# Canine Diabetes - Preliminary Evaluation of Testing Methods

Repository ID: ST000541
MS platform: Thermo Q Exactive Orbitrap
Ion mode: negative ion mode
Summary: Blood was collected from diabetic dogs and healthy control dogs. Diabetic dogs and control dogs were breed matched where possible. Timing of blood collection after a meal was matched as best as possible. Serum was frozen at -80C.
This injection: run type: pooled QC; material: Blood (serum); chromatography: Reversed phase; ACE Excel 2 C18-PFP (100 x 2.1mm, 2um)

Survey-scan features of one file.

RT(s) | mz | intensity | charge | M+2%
153 | 89.075 | 1.7e5 | - | -
153 | 129.019 | 1.4e5 | - | -
153 | 88.899 | 1.5e5 | - | -
153 | 89.076 | 1.2e5 | - | -
154 | 173.009 | 3.7e5 | - | -
154 | 171.041 | 1.7e5 | - | -
155 | 188.002 | 3.8e5 | - | -
155 | 92.007 | 1.6e5 | - | -
156 | 88.965 | 2.2e5 | - | -
156 | 155.083 | 3.6e5 | 1 | -
156 | 128.072 | 3.2e5 | - | -
159 | 89.075 | 1.0e5 | - | -
161 | 146.939 | 2.0e5 | - | -
162 | 92.007 | 1.7e5 | - | -
163 | 147.066 | 1.4e5 | - | -
164 | 88.899 | 1.2e5 | - | -
165 | 89.010 | 2.3e5 | - | -
166 | 92.007 | 1.7e5 | - | -
167 | 305.063 | 1.2e5 | - | -
167 | 111.020 | 1.5e5 | - | -
167 | 311.050 | 1.3e5 | - | -
167 | 357.055 | 1.4e5 | - | -
167 | 222.947 | 9.7e4 | - | -
168 | 100.988 | 1.5e5 | - | -
168 | 225.063 | 1.1e5 | - | -
169 | 88.966 | 2.2e5 | - | -
169 | 298.917 | 2.7e5 | 1 | -
170 | 167.046 | 6.5e5 | 1 | -
173 | 137.036 | 2.3e5 | 1 | -
173 | 160.044 | 2.0e5 | - | -
177 | 338.109 | 1.1e5 | - | -
177 | 89.075 | 1.5e5 | - | -
183 | 161.045 | 4.0e5 | - | -
185 | 147.066 | 1.1e5 | - | -
185 | 115.040 | 2.7e5 | - | -
185 | 92.007 | 1.6e5 | - | -
185 | 241.021 | 1.3e5 | 1 | -
186 | 151.026 | 6.4e5 | 1 | -
187 | 172.061 | 1.3e5 | - | -
190 | 265.019 | 1.4e5 | - | -
190 | 166.013 | 1.4e5 | - | -
190 | 168.024 | 1.0e5 | 1 | -
190 | 315.022 | 1.2e5 | 1 | -
190 | 92.007 | 1.7e5 | - | -
191 | 309.009 | 2.9e5 | - | -
191 | 395.070 | 1.2e5 | 1 | -
197 | 89.075 | 1.7e5 | - | -
197 | 88.899 | 1.4e5 | - | -
198 | 89.010 | 2.3e5 | - | -
200 | 145.051 | 1.0e5 | - | -
200 | 92.007 | 1.7e5 | - | -
200 | 231.135 | 1.0e5 | - | -
201 | 186.087 | 2.4e5 | - | -
201 | 210.972 | 2.2e5 | - | -
201 | 292.044 | 1.4e5 | - | -
201 | 128.980 | 1.1e5 | - | -
201 | 310.024 | 3.3e5 | 1 | -
201 | 100.988 | 2.5e5 | - | -
201 | 238.025 | 2.2e5 | 1 | 31
201 | 224.056 | 1.4e5 | - | -
201 | 132.995 | 3.7e5 | - | -
201 | 354.014 | 1.6e5 | - | -
201 | 198.077 | 1.2e5 | 1 | -
201 | 288.950 | 1.0e5 | - | -
201 | 196.061 | 1.3e5 | - | -
202 | 316.041 | 1.2e5 | - | -
202 | 445.093 | 1.0e5 | 1 | -
202 | 258.146 | 1.0e5 | 1 | -
202 | 133.014 | 5.3e5 | 1 | -
202 | 131.999 | 9.7e4 | - | -
202 | 242.067 | 5.0e5 | - | -
202 | 117.986 | 2.8e5 | - | -
202 | 89.010 | 2.4e5 | - | -
202 | 89.075 | 1.3e5 | - | -
205 | 121.030 | 1.8e5 | - | -
207 | 144.067 | 1.6e5 | - | -
207 | 89.075 | 1.4e5 | - | -
208 | 88.899 | 1.3e5 | - | -
209 | 92.007 | 1.8e5 | - | -
211 | 89.075 | 1.7e5 | - | -
211 | 88.899 | 1.3e5 | - | -
212 | 88.901 | 9.7e4 | - | -
213 | 89.076 | 1.3e5 | - | -
214 | 197.068 | 1.6e5 | 1 | -
215 | 89.011 | 1.7e5 | - | -
216 | 178.958 | 1.0e5 | - | -
217 | 190.928 | 2.9e5 | 1 | -
217 | 88.899 | 9.6e4 | - | -
217 | 191.056 | 3.9e5 | 1 | -
217 | 175.061 | 1.0e5 | - | -
217 | 259.043 | 1.1e5 | 1 | -
217 | 161.046 | 1.1e5 | - | -
217 | 150.963 | 1.0e5 | - | -
218 | 115.040 | 4.5e5 | - | -
218 | 129.019 | 3.2e5 | - | -
218 | 145.051 | 4.4e5 | - | -
220 | 92.007 | 1.7e5 | - | -
221 | 92.007 | 1.6e5 | - | -
222 | 89.076 | 1.3e5 | - | -
223 | 88.899 | 1.2e5 | - | -
223 | 89.075 | 1.7e5 | - | -
226 | 89.010 | 2.4e5 | - | -
227 | 202.941 | 2.5e5 | - | -
228 | 89.076 | 1.2e5 | - | -
230 | 218.946 | 5.5e5 | - | -
230 | 89.075 | 1.3e5 | - | -
232 | 88.899 | 1.4e5 | - | -
232 | 89.075 | 1.8e5 | - | -
233 | 88.901 | 1.3e5 | - | -
233 | 92.007 | 1.7e5 | - | -
233 | 96.960 | 1.4e5 | - | -
235 | 88.966 | 2.3e5 | - | -
236 | 89.075 | 1.1e5 | - | -
237 | 89.010 | 2.3e5 | - | -
238 | 167.021 | 1.8e5 | 1 | -
238 | 88.899 | 1.3e5 | - | -
238 | 92.007 | 1.7e5 | - | -
240 | 334.921 | 1.3e5 | - | -
240 | 240.928 | 1.4e5 | - | -
241 | 88.899 | 1.5e5 | - | -
242 | 89.075 | 1.7e5 | - | -
242 | 89.076 | 1.1e5 | - | -
244 | 89.024 | 6.2e5 | - | -
244 | 185.043 | 9.9e4 | - | -
245 | 92.007 | 1.7e5 | - | -
245 | 88.899 | 1.3e5 | - | -
246 | 89.010 | 2.3e5 | - | -
247 | 89.077 | 1.2e5 | - | -
247 | 88.901 | 1.1e5 | - | -
247 | 88.965 | 2.3e5 | - | -
248 | 146.961 | 3.1e5 | - | -
250 | 260.023 | 5.4e5 | - | -
250 | 88.967 | 1.7e5 | - | -
251 | 88.899 | 1.6e5 | - | -
252 | 178.984 | 3.6e5 | - | -
252 | 89.010 | 2.4e5 | - | -
252 | 92.007 | 1.7e5 | - | -
252 | 89.075 | 1.7e5 | - | -
252 | 88.901 | 1.1e5 | - | -
252 | 88.965 | 2.4e5 | - | -
254 | 92.007 | 1.8e5 | - | -
259 | 312.942 | 3.4e5 | - | -
260 | 88.966 | 2.4e5 | - | -
261 | 198.936 | 1.8e5 | - | -
262 | 143.035 | 1.1e5 | - | -
262 | 88.899 | 1.6e5 | - | -
264 | 89.075 | 1.8e5 | - | -
267 | 92.007 | 1.6e5 | - | -
267 | 89.075 | 1.2e5 | - | -
271 | 88.965 | 2.5e5 | - | -
272 | 143.035 | 9.8e4 | - | -
274 | 89.075 | 2.0e5 | - | -
274 | 92.007 | 1.7e5 | - | -
274 | 88.899 | 1.7e5 | - | -
277 | 88.899 | 1.2e5 | - | -
279 | 89.076 | 1.3e5 | - | -
279 | 418.903 | 2.1e5 | - | -
281 | 196.921 | 1.0e5 | - | -
283 | 164.836 | 1.1e5 | - | -
283 | 88.966 | 2.2e5 | - | -
284 | 204.980 | 1.9e5 | - | -
284 | 298.917 | 2.9e5 | 1 | -
284 | 382.099 | 5.3e5 | 1 | -
284 | 160.842 | 3.8e5 | - | -
284 | 162.839 | 3.2e5 | - | -
284 | 89.075 | 1.9e5 | - | -
284 | 88.899 | 1.6e5 | - | -
287 | 232.974 | 2.6e5 | - | -
287 | 89.010 | 2.5e5 | - | -
287 | 92.007 | 1.7e5 | - | -
292 | 89.010 | 2.5e5 | - | -
292 | 92.007 | 1.8e5 | - | -
294 | 89.024 | 4.8e5 | - | -
294 | 197.057 | 2.0e5 | - | -
294 | 117.056 | 2.2e5 | - | -
295 | 232.028 | 1.3e5 | - | -
297 | 262.935 | 5.3e5 | - | -
298 | 228.960 | 4.1e5 | - | -
298 | 134.994 | 3.1e5 | - | -
298 | 89.075 | 1.8e5 | - | -
299 | 216.930 | 1.6e5 | - | -
299 | 98.949 | 1.1e5 | - | -
299 | 92.007 | 1.7e5 | - | -
300 | 88.899 | 1.8e5 | - | -
301 | 240.910 | 9.6e4 | - | -
304 | 89.075 | 1.2e5 | - | -
307 | 310.079 | 1.4e5 | - | -
308 | 89.075 | 1.3e5 | - | -
309 | 88.965 | 2.3e5 | - | -
314 | 89.075 | 1.0e5 | - | -
315 | 88.966 | 2.3e5 | - | -
317 | 117.056 | 1.2e5 | - | -
318 | 172.940 | 2.8e5 | - | -
318 | 89.075 | 1.5e5 | - | -
318 | 88.901 | 1.2e5 | - | -
319 | 186.965 | 2.0e5 | - | -
320 | 88.966 | 2.3e5 | - | -
321 | 88.899 | 1.3e5 | - | -
325 | 161.987 | 7.0e5 | - | -
325 | 88.967 | 1.7e5 | - | -
326 | 89.075 | 1.4e5 | - | -
327 | 181.037 | 1.3e5 | - | -
328 | 88.965 | 2.4e5 | - | -
328 | 92.007 | 1.8e5 | - | -
328 | 100.988 | 1.6e5 | - | -
329 | 89.010 | 2.6e5 | - | -
329 | 182.046 | 5.3e5 | - | -
329 | 166.051 | 9.6e4 | - | -
330 | 88.966 | 1.8e5 | - | -
330 | 92.007 | 1.6e5 | - | -
332 | 88.965 | 2.1e5 | - | -
332 | 89.075 | 1.3e5 | - | -
333 | 88.965 | 2.4e5 | - | -
337 | 88.899 | 1.1e5 | - | -
338 | 89.075 | 1.3e5 | - | -
340 | 92.007 | 1.7e5 | - | -
341 | 89.077 | 1.1e5 | - | -
341 | 89.075 | 1.4e5 | - | -
342 | 88.899 | 1.3e5 | - | -
343 | 89.075 | 1.1e5 | - | -
345 | 117.056 | 6.6e5 | - | -
346 | 84.990 | 1.9e5 | - | -
347 | 92.007 | 1.6e5 | - | -
347 | 89.010 | 2.1e5 | - | -
348 | 88.965 | 1.9e5 | - | -
348 | 92.007 | 1.8e5 | - | -
353 | 245.114 | 1.1e5 | - | -
354 | 100.988 | 1.2e5 | - | -
354 | 92.007 | 2.0e5 | - | -
355 | 89.010 | 1.8e5 | - | -
356 | 89.075 | 9.7e4 | - | -
356 | 100.988 | 9.6e4 | - | -
357 | 92.025 | 1.2e5 | - | -
357 | 185.043 | 6.4e5 | 1 | -
357 | 247.013 | 2.4e5 | 1 | -
357 | 161.046 | 1.3e5 | - | -
357 | 115.040 | 1.3e5 | - | -
357 | 71.050 | 1.0e5 | - | -
358 | 229.033 | 2.3e5 | 1 | 7
358 | 88.965 | 1.6e5 | - | -
358 | 92.025 | 1.4e5 | - | -
358 | 175.014 | 1.3e5 | - | -
359 | 147.066 | 1.2e5 | - | -
360 | 131.035 | 2.2e5 | - | -
360 | 89.075 | 1.0e5 | - | -
360 | 88.899 | 1.1e5 | - | -
362 | 92.025 | 1.6e5 | 1 | -
362 | 89.075 | 9.9e4 | - | -
363 | 257.078 | 1.5e5 | 1 | -
363 | 303.083 | 1.4e5 | 1 | -
364 | 88.966 | 1.6e5 | - | -
364 | 155.010 | 9.6e4 | - | -
365 | 92.025 | 1.7e5 | 1 | -
366 | 267.073 | 6.6e5 | 1 | -
366 | 103.015 | 1.6e5 | - | -
366 | 357.069 | 9.7e4 | 1 | -
367 | 208.065 | 5.6e5 | - | -
367 | 112.004 | 2.0e5 | - | -
368 | 92.025 | 1.9e5 | - | -
368 | 89.075 | 1.1e5 | - | -
368 | 180.053 | 1.5e5 | - | -
369 | 88.899 | 1.1e5 | - | -
371 | 92.025 | 2.0e5 | - | -
371 | 271.032 | 2.6e5 | - | -
373 | 169.098 | 3.8e5 | 1 | -
373 | 159.066 | 2.7e5 | 1 | -
373 | 142.087 | 2.7e5 | 1 | -
374 | 267.073 | 9.9e4 | - | -
374 | 132.995 | 2.2e5 | - | -
374 | 221.941 | 1.6e5 | - | -
374 | 338.019 | 1.3e5 | - | -
374 | 210.972 | 1.0e5 | - | -
374 | 294.030 | 7.3e5 | 1 | -
374 | 170.092 | 3.8e5 | - | -
374 | 316.067 | 1.8e5 | - | -
374 | 117.019 | 1.2e5 | - | -
374 | 97.004 | 3.3e5 | - | -
374 | 114.020 | 3.1e5 | - | -
374 | 98.024 | 2.0e5 | - | -
375 | 300.047 | 1.9e5 | - | -
375 | 146.010 | 1.2e5 | - | -
375 | 226.072 | 1.1e5 | - | -
375 | 180.067 | 2.5e5 | 1 | -
375 | 138.031 | 2.3e5 | 1 | -
375 | 310.002 | 1.6e5 | - | -
375 | 171.041 | 1.3e5 | - | -
375 | 142.015 | 1.1e5 | - | -
375 | 103.003 | 3.9e5 | - | -
375 | 362.017 | 1.6e5 | - | -
375 | 261.091 | 3.4e5 | 1 | -
375 | 148.955 | 2.0e5 | - | -
376 | 130.015 | 6.0e5 | - | -
376 | 219.087 | 3.7e5 | 1 | -
376 | 98.024 | 2.2e5 | - | -
376 | 118.015 | 2.1e5 | - | -
376 | 148.025 | 1.7e5 | - | -
376 | 102.019 | 1.3e5 | - | -
376 | 75.008 | 1.8e5 | - | -
376 | 218.997 | 1.4e5 | - | -
376 | 169.025 | 1.4e5 | - | -
376 | 223.038 | 1.1e5 | - | -
376 | 92.025 | 2.1e5 | - | -
376 | 255.049 | 9.6e4 | - | -
377 | 310.079 | 2.0e5 | 1 | -
377 | 208.976 | 1.5e5 | - | -
377 | 144.030 | 1.2e5 | - | -
378 | 141.019 | 2.3e5 | - | -
379 | 197.068 | 3.3e5 | 1 | -
379 | 132.030 | 1.7e5 | - | -
380 | 416.083 | 3.9e5 | 1 | 5
380 | 174.059 | 3.1e5 | 1 | 6
380 | 394.075 | 1.3e5 | 1 | -
382 | 92.007 | 1.9e5 | - | -
382 | 233.029 | 1.1e5 | - | -
383 | 159.066 | 2.6e5 | - | -
384 | 210.077 | 1.0e5 | 1 | -
384 | 92.007 | 1.7e5 | - | -
388 | 156.067 | 1.1e5 | - | -
388 | 217.119 | 1.5e5 | 1 | -
389 | 204.981 | 1.5e5 | 1 | -
390 | 207.077 | 6.6e5 | 1 | -
390 | 253.083 | 3.0e5 | 1 | -
390 | 190.051 | 2.6e5 | 1 | -
390 | 173.045 | 2.5e5 | 1 | -
390 | 275.066 | 1.6e5 | 1 | -
390 | 205.072 | 1.5e5 | - | -
390 | 195.052 | 1.6e5 | - | -
390 | 174.059 | 3.1e5 | 1 | 6
390 | 211.084 | 1.5e5 | - | -
390 | 167.046 | 1.2e5 | 1 | -
391 | 158.082 | 1.0e5 | - | -
391 | 147.066 | 2.7e5 | 1 | -
393 | 89.024 | 4.7e5 | - | -
393 | 84.009 | 4.4e5 | - | -
393 | 126.905 | 2.5e5 | - | -
393 | 219.087 | 2.4e5 | 1 | -
393 | 92.025 | 2.3e5 | - | -
394 | 139.015 | 1.1e5 | - | -
394 | 283.068 | 3.2e5 | 1 | -
395 | 98.024 | 2.3e5 | - | -
395 | 99.020 | 1.7e5 | - | -
395 | 127.015 | 1.3e5 | - | -
395 | 129.031 | 1.2e5 | - | -
395 | 96.009 | 1.1e5 | - | -
395 | 157.025 | 1.6e5 | - | -
398 | 308.099 | 1.4e5 | 1 | -
398 | 286.091 | 1.3e5 | 1 | -
398 | 169.098 | 5.6e5 | 1 | -
398 | 142.087 | 4.0e5 | 1 | -
398 | 92.007 | 1.9e5 | - | -
399 | 199.061 | 1.3e5 | - | -
399 | 209.057 | 1.0e5 | - | -
400 | 137.036 | 1.5e5 | - | -
401 | 92.007 | 1.8e5 | - | -
402 | 158.082 | 1.3e5 | 1 | -
402 | 246.008 | 6.7e5 | 1 | 4
402 | 153.031 | 1.0e5 | - | -
403 | 147.066 | 2.2e5 | 1 | -
404 | 327.095 | 1.5e5 | 1 | -
404 | 225.088 | 2.3e5 | 1 | -
404 | 365.135 | 1.7e5 | 1 | -
405 | 144.067 | 6.9e5 | 1 | -
405 | 143.071 | 1.8e5 | - | -
406 | 329.088 | 1.4e5 | - | -
408 | 92.025 | 2.1e5 | - | -
408 | 92.007 | 1.9e5 | - | -
408 | 187.109 | 1.9e5 | 1 | -
409 | 330.094 | 1.3e5 | 1 | -
409 | 113.036 | 2.5e5 | - | -
409 | 284.089 | 1.8e5 | - | -
409 | 231.135 | 1.4e5 | - | -
409 | 212.020 | 2.1e5 | 1 | -
410 | 160.842 | 7.0e5 | 1 | -
410 | 287.008 | 3.9e5 | 1 | -
410 | 164.836 | 2.0e5 | - | -
410 | 293.026 | 1.6e5 | 1 | -
410 | 193.027 | 1.2e5 | - | -
410 | 215.009 | 1.0e5 | - | -
411 | 162.839 | 6.3e5 | - | -
411 | 203.056 | 1.1e5 | - | -
411 | 354.996 | 9.9e4 | - | -
411 | 92.025 | 2.1e5 | - | -
411 | 92.007 | 1.9e5 | - | -
412 | 227.997 | 7.7e5 | 1 | 6
412 | 131.071 | 4.3e5 | - | -
412 | 197.043 | 5.3e5 | 1 | -
412 | 259.013 | 1.8e5 | 1 | -
412 | 238.969 | 1.0e5 | - | -
413 | 187.014 | 1.1e5 | - | -
413 | 233.012 | 4.9e5 | 1 | 4
414 | 206.046 | 1.0e5 | - | -
414 | 92.025 | 1.8e5 | - | -
414 | 123.020 | 1.4e5 | - | -
414 | 219.077 | 2.0e5 | 1 | -
414 | 211.084 | 4.8e5 | 1 | -
414 | 195.052 | 4.4e5 | 1 | -
415 | 108.020 | 1.2e5 | - | -
415 | 127.040 | 1.2e5 | - | -
415 | 269.064 | 3.5e5 | 1 | 5
415 | 92.025 | 2.0e5 | - | -
